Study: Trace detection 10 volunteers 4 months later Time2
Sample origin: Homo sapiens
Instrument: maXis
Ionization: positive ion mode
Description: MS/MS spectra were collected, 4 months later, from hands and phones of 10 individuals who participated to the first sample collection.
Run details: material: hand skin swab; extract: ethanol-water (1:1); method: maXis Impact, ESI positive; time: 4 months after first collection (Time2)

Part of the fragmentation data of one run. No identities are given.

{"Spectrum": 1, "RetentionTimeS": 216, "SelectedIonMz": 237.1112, "MZ": [95.0883,105.0273,109.1045,111.1146,123.1281,129.0657,151.1086,152.9490,163.0849,173.1372,184.9651,193.1079,195.0626,206.1194,221.0320,221.1211,221.1889,225.1072,227.0283,227.1243,229.0750,230.1547,237.1113], "rel_int": [0.322,0.294,0.237,0.220,0.226,0.311,0.282,0.243,0.333,0.412,0.113,0.243,0.418,0.260,0.062,0.254,0.260,0.266,0.356,0.311,0.249,0.435,1.000]}

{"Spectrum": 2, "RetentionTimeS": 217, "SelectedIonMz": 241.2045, "MZ": [81.0701,83.0496,88.0431,97.0977,119.9554,124.1213,125.0947,138.9876,140.1420,145.0590,165.0912,177.0743,177.1246,184.1407,185.1112,186.0900,188.1060,197.0131,197.0439,197.1174,199.0436,200.1655,201.0930,201.9801,203.1216,206.1108,207.1063,218.0095,220.1127,222.1190,223.0634,223.1348,225.1430,229.1081,231.1263,241.2040], "rel_int": [0.031,0.034,0.051,0.029,0.037,0.056,0.035,0.028,0.034,0.028,0.028,0.035,0.030,0.039,0.034,0.033,0.046,0.036,0.029,0.039,0.028,0.032,0.037,0.038,0.032,0.039,0.042,0.037,0.037,0.039,0.030,0.030,0.031,0.029,0.037,1.000]}

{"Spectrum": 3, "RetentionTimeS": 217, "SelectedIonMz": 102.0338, "MZ": [78.9552,79.0179,79.0631,82.0190,84.0082,84.0538,84.9613,88.0234,89.0225,91.0289,97.0289,100.0040,100.0303,102.0323], "rel_int": [0.050,0.804,0.036,0.086,0.080,0.043,0.110,1.000,0.108,0.065,0.272,0.032,0.044,0.092]}

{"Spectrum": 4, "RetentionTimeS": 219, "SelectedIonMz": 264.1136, "MZ": [99.0826,107.0825,142.0475,145.1059,160.0523,160.0577,160.1021,163.1111,165.0634,165.1230,169.0642,173.0665,175.1094,181.1241,182.1213,191.1052,204.0763,209.1179,209.9370,210.1229,212.0602,215.0948,221.0856,222.0895,223.0336,223.0675,228.1304,237.0753,239.0942,245.1308,250.1102,255.1052,255.1715,256.1211,257.1086,264.1116], "rel_int": [0.037,0.044,0.065,0.038,0.033,0.042,0.035,0.055,0.042,0.035,0.066,0.036,0.052,0.097,0.032,0.053,0.033,0.222,0.035,0.041,0.032,0.033,0.110,0.033,0.043,0.052,0.040,0.050,0.093,0.033,0.037,0.343,0.039,0.081,0.144,1.000]}

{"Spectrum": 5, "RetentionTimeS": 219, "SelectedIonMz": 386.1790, "MZ": [132.0491,133.0390,142.0474,151.0524,158.0188,160.0576,162.9984,164.1056,184.0728,186.1198,187.0332,201.0596,209.1179,210.1190,214.0917,227.1321,231.0431,235.1176,239.0952,255.1086,256.1085,257.1559,264.1123,265.0761,265.1136,266.1013,275.1110,283.0833,301.0951,305.0847,319.1005,344.0543,344.0838,364.0988,379.1762,384.2139], "rel_int": [0.054,0.057,0.065,0.060,0.070,0.060,0.055,0.071,0.059,0.057,0.064,0.059,0.215,0.067,0.065,0.094,0.059,0.062,0.173,0.059,0.093,0.075,1.000,0.118,0.093,0.065,0.101,0.105,0.276,0.096,0.094,0.087,0.055,0.058,0.061,0.105]}

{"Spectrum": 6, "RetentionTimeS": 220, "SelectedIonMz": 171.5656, "MZ": [82.0064,84.9632,89.0169,95.0852,104.0059,113.0583,113.0960,119.0330,121.0216,123.0221,124.0330,125.9800,130.0262,132.0058,132.9977,133.0391,135.1154,137.0917,139.0299,142.0441,143.9952,147.0506,149.9683,150.0155,151.0513,153.0918,154.0438,155.1021,160.0553,167.9935,169.0621,170.0609], "rel_int": [0.300,0.242,0.232,0.321,0.295,0.237,0.490,0.321,0.305,0.221,0.326,0.295,0.389,0.242,0.263,0.311,0.237,0.316,0.610,0.247,0.316,0.253,0.300,0.258,0.363,0.295,0.353,0.274,1.000,0.232,0.963,0.221]}

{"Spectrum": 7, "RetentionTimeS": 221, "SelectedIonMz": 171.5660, "MZ": [93.0691,95.0824,109.1003,117.0695,130.0034,130.0238,130.9719,132.0035,135.0783,135.1176,138.9805,138.9969,142.0450,146.0338,150.0202,151.0512,153.1262,154.9689,154.9987,155.1028,160.0552,169.0604,169.9674,170.0531], "rel_int": [0.123,0.370,0.288,0.192,0.596,0.226,0.343,0.418,0.493,0.288,0.336,0.356,0.918,0.343,0.343,1.000,0.123,0.486,0.390,0.192,0.692,0.815,0.123,0.521]}

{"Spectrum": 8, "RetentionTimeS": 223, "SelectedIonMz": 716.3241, "MZ": [157.0894,189.0855,202.0931,203.1923,206.7683,211.0630,235.1693,251.0993,284.1897,285.1165,297.0579,298.1629,299.1083,299.1725,333.1085,409.2330,412.1935,441.1425,452.0057,484.1392,489.1662,504.6667,545.2236,570.3167,587.6180,591.2563,607.1387,658.2791,680.8915,683.1212,698.7364,713.2891,713.9234,714.3780,714.6559,714.7090], "rel_int": [0.329,0.236,0.258,0.267,0.267,0.240,0.249,0.289,0.258,0.258,0.276,1.000,0.231,0.244,0.249,0.276,0.253,0.249,0.378,0.267,0.244,0.236,0.262,0.267,0.293,0.276,0.262,0.258,0.253,0.253,0.293,0.351,0.338,0.373,0.302,0.431]}

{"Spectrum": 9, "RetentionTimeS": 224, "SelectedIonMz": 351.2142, "MZ": [160.9897,165.1219,167.1047,206.9402,222.1607,223.1079,227.1122,229.0900,235.9453,255.1047,271.0526,275.1605,280.0981,293.1639,295.1334,298.1086,299.2058,302.3259,311.1337,318.1436,323.0837,325.0865,332.0996,333.2063,334.0683,334.2017,343.1652,348.8997,348.9704,349.1584,349.2007,351.2134], "rel_int": [0.070,0.094,0.069,0.055,0.076,0.068,0.065,0.062,0.051,0.068,0.074,0.055,0.073,0.047,0.049,0.109,0.089,0.069,0.063,0.085,0.080,0.053,0.062,0.084,0.080,0.124,0.088,0.062,0.090,0.173,0.051,1.000]}

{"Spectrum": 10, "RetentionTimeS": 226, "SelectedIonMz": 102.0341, "MZ": [79.0188,83.0969,84.9577,88.0235,89.0001,91.0280,97.0305,100.0319], "rel_int": [0.857,0.029,0.134,1.000,0.136,0.114,0.437,0.163]}

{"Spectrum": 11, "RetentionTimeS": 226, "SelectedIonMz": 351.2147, "MZ": [89.0602,99.0391,107.0851,125.0570,125.0926,129.0567,133.0782,149.1554,158.1040,166.0902,171.0487,179.0344,194.1304,195.1072,213.1241,225.1551,231.1402,233.1141,239.0248,240.0968,243.0415,251.0997,262.1429,268.1153,289.0928,293.1302,310.1274,311.1692,316.3265,321.0161,327.1498,330.0938,331.0925,333.2180,334.2215,351.2136], "rel_int": [0.078,0.065,0.066,0.097,0.049,0.056,0.057,0.066,0.065,0.071,0.067,0.069,0.061,0.070,0.064,0.077,0.065,0.054,0.066,0.154,0.073,0.061,0.054,0.091,0.053,0.056,0.065,0.058,0.065,0.064,0.057,0.061,0.066,0.069,0.082,1.000]}

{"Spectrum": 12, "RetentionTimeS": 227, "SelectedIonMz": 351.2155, "MZ": [82.0299,101.0237,121.1027,169.1021,185.0708,187.0961,187.1505,205.0865,234.1941,235.1697,236.1443,239.2157,243.0168,255.0892,267.1711,277.0922,281.1177,283.0775,286.1395,287.1099,288.2002,288.9304,308.1888,309.1958,310.0538,311.1376,319.0118,319.0722,323.0519,327.1607,329.1039,333.1994,334.1597,336.7258,349.2066,351.2140], "rel_int": [0.071,0.050,0.072,0.074,0.070,0.056,0.061,0.051,0.071,0.050,0.058,0.069,0.080,0.058,0.057,0.056,0.065,0.079,0.043,0.064,0.040,0.052,0.065,0.057,0.056,0.076,0.056,0.044,0.056,0.046,0.053,0.046,0.066,0.061,0.126,1.000]}

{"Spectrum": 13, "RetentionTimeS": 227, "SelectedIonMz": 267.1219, "MZ": [76.0435,83.0824,125.1015,127.0412,128.0391,139.0354,139.0745,149.1360,156.9899,165.0940,171.0747,174.0788,183.1050,191.0339,191.0587,197.1502,199.0157,207.1918,215.1132,226.0849,243.0819,247.0574,247.1112,248.0218,249.0227,249.1106,249.1415,255.9799,256.1010,256.3144,262.0721,267.1205], "rel_int": [0.185,0.093,0.163,0.120,0.035,0.148,0.123,0.143,0.115,0.110,0.120,0.030,0.291,0.178,0.090,0.153,0.108,0.193,0.098,0.108,0.138,0.078,0.048,0.128,0.128,0.133,0.133,0.095,0.090,0.065,0.090,1.000]}

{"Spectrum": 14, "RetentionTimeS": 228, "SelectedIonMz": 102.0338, "MZ": [79.0175,80.0181,81.0146,82.0209,82.8702,83.0733,84.9583,88.0232,88.0768,91.0269,92.0009,92.1193,94.8653,97.0285,98.0395,100.0331], "rel_int": [0.537,0.035,0.035,0.104,0.024,0.033,0.097,1.000,0.048,0.190,0.054,0.037,0.033,0.127,0.060,0.179]}

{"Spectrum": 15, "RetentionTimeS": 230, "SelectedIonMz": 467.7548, "MZ": [76.0400,80.0573,89.0623,90.0621,102.0657,111.0842,118.0385,124.0818,127.1129,133.0866,145.1023,150.0585,177.1173,188.1022,195.0627,202.1450,203.1444,207.1379,224.1234,224.1766,225.0774,233.0685,245.1310,246.1087,251.1218,264.1866,267.1236,267.1522,268.1268,269.1362,352.1492,369.6647,433.2492,443.2567,447.2489,465.2068], "rel_int": [0.148,0.177,0.156,0.148,0.198,0.156,0.164,0.172,0.174,0.274,0.172,0.156,0.219,0.174,0.145,0.960,0.153,0.148,0.222,0.148,0.142,0.169,0.148,0.457,0.153,0.174,1.000,0.282,0.319,0.158,0.145,0.179,0.174,0.222,0.179,0.174]}

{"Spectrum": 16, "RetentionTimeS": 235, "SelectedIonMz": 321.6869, "MZ": [76.0397,91.0507,109.0671,121.0412,127.1138,127.1420,128.1155,159.1165,164.0745,177.0134,191.0832,196.1012,197.0522,202.1450,203.1473,205.2544,211.0978,214.1116,221.1088,223.0812,228.1330,229.1231,232.1221,234.1451,240.0917,241.0959,250.1345,251.1363,258.0995,259.1096,276.1108,277.1126,282.0701,289.1364,294.1219,311.2004], "rel_int": [0.768,0.111,0.102,0.095,0.479,0.102,0.125,0.107,0.159,0.099,0.107,0.827,0.102,0.794,0.147,0.100,0.100,0.694,0.118,0.104,0.097,0.118,0.586,0.112,0.337,0.106,0.157,0.100,1.000,0.375,0.796,0.114,0.135,0.097,0.112,0.107]}

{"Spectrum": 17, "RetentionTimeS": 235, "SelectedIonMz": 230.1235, "MZ": [99.9880,100.9535,118.9505,127.1124,128.1133,134.0993,155.1077,156.0386,174.0339,175.1041,177.1272,186.0764,190.0255,190.0446,191.1795,196.1004,197.1053,200.0106,203.1073,211.1354,213.1529,214.1108,214.1566,217.0437,222.0865], "rel_int": [0.348,0.360,0.354,1.000,0.236,0.273,0.317,0.484,0.329,0.242,0.366,0.205,0.304,0.186,0.304,0.379,0.224,0.037,0.348,0.373,0.329,0.391,0.317,0.193,0.342]}

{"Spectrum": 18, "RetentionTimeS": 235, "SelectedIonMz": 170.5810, "MZ": [87.9703,95.0805,102.8622,110.1067,113.9663,113.9838,115.9610,116.9705,127.1127,128.0007,128.9978,129.0928,130.0216,130.9901,131.9915,135.0505,138.9805,141.0576,144.0086,144.9919,150.0656,155.0150,157.0371,159.0719,159.8076,168.0166,168.0553,168.0797], "rel_int": [0.247,0.341,0.253,0.253,0.324,0.258,0.330,0.236,1.000,0.247,0.280,0.247,0.253,0.269,0.324,0.308,0.280,0.319,0.330,0.286,0.346,0.494,0.269,0.780,0.236,0.225,0.385,0.632]}

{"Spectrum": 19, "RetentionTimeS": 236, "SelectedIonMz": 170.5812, "MZ": [82.0353,83.0478,88.9531,97.9900,99.0787,107.0829,113.0202,113.9878,117.9628,127.1145,127.9782,128.1156,128.9923,131.9920,141.0553,144.9848,147.0023,148.0030,150.0072,150.0292,150.0643,150.1584,153.0907,155.0138,155.1053,157.0122,159.0086,159.0727,160.0694,160.9993,161.0672,168.0167,168.0793], "rel_int": [0.145,0.079,0.088,0.083,0.109,0.088,0.101,0.266,0.103,0.411,0.098,0.096,0.074,0.084,0.109,0.089,0.091,0.074,0.106,0.074,0.448,0.103,0.079,0.330,0.115,0.084,0.104,1.000,0.084,0.084,0.089,0.076,0.212]}

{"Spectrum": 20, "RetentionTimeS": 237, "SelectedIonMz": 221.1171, "MZ": [76.0382,96.9866,97.9882,114.0445,127.1117,128.1133,144.0278,153.1657,162.0595,163.1090,169.0191,179.0795,180.0663,185.1166,191.1089,196.0963,197.1165,198.1265,200.0895,201.0619,202.1329,204.0957,208.0827,210.0957,210.1188,211.0777,211.1008,212.1025,215.1072,217.0732], "rel_int": [0.540,0.566,0.381,0.460,0.903,0.389,0.531,0.540,0.478,0.982,0.425,0.487,0.460,0.389,0.620,0.832,0.513,0.664,0.407,0.354,0.540,0.363,0.372,0.389,0.575,0.593,0.513,0.469,1.000,0.381]}

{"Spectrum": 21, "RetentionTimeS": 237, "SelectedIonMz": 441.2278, "MZ": [80.0555,89.0598,124.0330,124.0817,129.1087,133.0863,146.0988,175.0884,177.1106,178.0105,188.1127,195.0598,202.1380,232.1223,236.1273,241.0999,241.1415,243.1329,258.1140,263.1265,286.1460,331.1213,342.1395,350.6604,351.1749,371.0893,403.1966,423.2229,439.2020,441.2254], "rel_int": [0.349,0.593,0.349,0.436,0.366,0.738,0.390,0.349,0.413,0.372,0.372,0.360,0.366,0.552,0.343,0.436,0.523,0.413,0.523,0.407,0.395,0.366,0.419,0.395,0.355,0.366,0.407,0.366,0.604,1.000]}

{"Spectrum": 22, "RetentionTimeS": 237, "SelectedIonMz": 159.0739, "MZ": [99.0826,101.0036,106.9923,113.9850,127.1173,131.9979,141.0624,141.0836,141.1144,149.0727,150.0058,150.0682,150.1511,155.0037,159.0739], "rel_int": [0.425,0.370,0.480,0.929,0.346,0.646,0.354,0.527,0.362,0.331,0.606,0.575,0.173,0.575,1.000]}

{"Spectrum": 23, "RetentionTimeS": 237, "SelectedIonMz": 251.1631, "MZ": [123.0442,125.0947,127.1106,143.9967,150.0950,151.0670,151.1086,153.0918,169.1227,193.1328,194.0771,196.1091,198.0901,207.1378,214.0984,220.1246,221.1237,232.1153,233.1539,241.0752,251.1644], "rel_int": [0.197,0.159,0.145,0.145,0.208,0.111,0.152,0.142,0.204,0.180,0.194,0.152,0.211,0.187,0.135,0.177,0.125,0.159,0.190,0.121,1.000]}

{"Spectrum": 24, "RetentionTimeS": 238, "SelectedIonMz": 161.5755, "MZ": [97.9921,101.9479,105.0354,109.1108,113.9863,114.9923,127.1122,127.9715,128.1471,129.1200,130.0421,131.0536,132.0000,142.0783,143.9991,150.0079,150.0682,151.0646,155.0138,156.1332,159.0720,160.0040,160.0745], "rel_int": [0.205,0.079,0.158,0.141,0.534,0.179,0.293,0.120,0.141,0.132,0.205,0.164,0.150,0.176,0.067,0.240,0.179,0.226,0.572,0.094,1.000,0.141,0.273]}

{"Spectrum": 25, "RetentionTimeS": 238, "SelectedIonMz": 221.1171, "MZ": [109.1047,111.0422,112.0364,127.1116,128.1166,150.0073,152.9540,168.0658,179.0662,180.0770,181.0478,196.1203,214.1069], "rel_int": [0.884,0.623,0.898,0.783,1.000,0.826,0.725,0.797,0.638,0.768,0.638,0.594,0.551]}

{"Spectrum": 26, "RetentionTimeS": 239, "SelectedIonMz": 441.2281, "MZ": [80.0519,89.0639,109.0547,124.0796,139.0768,155.1004,183.0402,183.0672,184.1269,185.0896,203.0990,209.0758,214.1150,215.1189,219.0658,224.1252,232.1232,239.1254,240.1415,243.1562,249.1167,255.1239,258.0978,265.1578,276.1219,301.0851,325.9988,329.1975,371.2584,392.1164,398.6658,409.2174,420.2291,425.2171,439.1876,439.4434], "rel_int": [0.421,0.326,0.365,0.287,0.309,0.354,0.326,0.281,0.354,0.348,0.320,0.309,0.455,0.320,0.309,0.354,0.421,1.000,0.326,0.410,0.337,0.281,0.618,0.332,0.320,0.303,0.281,0.354,0.629,0.337,0.287,0.405,0.320,0.337,0.742,0.410]}

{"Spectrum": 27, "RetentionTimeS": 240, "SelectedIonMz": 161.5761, "MZ": [97.9913,99.9920,105.0333,113.9878,115.9632,117.0781,117.9562,119.9554,126.9648,127.1126,128.0277,129.1131,131.0402,131.0607,131.9943,140.0642,141.0671,143.9585,150.0070,150.0670,155.0128,155.1672,159.0085,159.0757], "rel_int": [0.575,0.225,0.419,0.688,0.594,0.312,0.081,0.262,0.281,0.706,0.100,0.262,0.337,0.144,0.125,0.500,0.413,0.288,0.262,0.350,0.862,0.069,0.106,1.000]}

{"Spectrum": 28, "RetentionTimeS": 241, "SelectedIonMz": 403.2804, "MZ": [76.0422,96.8586,121.0762,127.1114,128.1146,133.0849,136.9305,143.0692,166.0644,169.0864,170.0557,185.1356,193.1023,199.1250,202.1443,203.1470,203.1868,224.1258,232.1213,233.0501,234.0386,251.0838,279.1664,286.8871,287.1400,295.8553,296.0882,297.1027,305.2085,313.1028,337.2369,361.7104,366.2363,373.1125,382.1895,401.1730], "rel_int": [0.071,0.047,0.072,0.087,0.068,0.052,0.061,0.072,0.061,0.052,0.044,0.056,0.077,0.071,1.000,0.198,0.064,0.059,0.138,0.066,0.066,0.051,0.054,0.059,0.049,0.060,0.050,0.080,0.047,0.052,0.078,0.049,0.051,0.049,0.050,0.045]}

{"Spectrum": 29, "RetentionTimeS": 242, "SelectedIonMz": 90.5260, "MZ": [77.9979,79.0182,80.0359,80.1036,88.0233], "rel_int": [0.218,1.000,0.238,0.065,0.583]}

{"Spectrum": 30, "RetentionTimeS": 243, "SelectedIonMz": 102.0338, "MZ": [79.0182,85.0311,87.0154,88.0235,89.0207,91.0288,92.0372,97.0260,100.0322], "rel_int": [0.690,0.144,0.288,1.000,0.192,0.373,0.155,0.269,0.244]}
